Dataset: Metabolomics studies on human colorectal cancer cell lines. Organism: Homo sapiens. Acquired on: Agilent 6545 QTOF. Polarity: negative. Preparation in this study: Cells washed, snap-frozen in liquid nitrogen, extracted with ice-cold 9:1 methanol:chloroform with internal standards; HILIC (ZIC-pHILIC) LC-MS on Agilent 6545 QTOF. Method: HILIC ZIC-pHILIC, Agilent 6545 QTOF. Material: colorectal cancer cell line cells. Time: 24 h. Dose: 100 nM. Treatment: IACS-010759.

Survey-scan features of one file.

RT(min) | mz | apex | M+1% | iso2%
30.32 | 337.926 | 1.2e4 | - | -
30.32 | 380.905 | 1.1e4 | 28 | 20
30.32 | 146.025 | 1.1e4 | 17 | -
30.34 | 560.874 | 1.1e4 | - | -
30.42 | 255.233 | 1.0e4 | - | -
30.43 | 283.264 | 1.2e4 | - | -
30.70 | 164.984 | 1.1e4 | - | -
30.82 | 981.995 | 9.5e5 | - | -
30.82 | 982.043 | 4.0e5 | - | -
30.82 | 827.988 | 1.6e4 | - | -
30.87 | 983.000 | 1.7e5 | - | -
30.90 | 805.988 | 9.8e4 | - | -
30.90 | 417.097 | 2.5e4 | - | -
31.99 | 248.973 | 2.0e6 | 2 | -
31.99 | 981.995 | 9.1e4 | - | -
31.99 | 249.994 | 2.0e4 | - | -
31.99 | 805.985 | 1.6e4 | 18 | -
31.99 | 119.036 | 1.5e4 | 13 | -
31.99 | 435.084 | 1.4e4 | 19 | -
31.99 | 234.003 | 1.3e4 | 15 | -
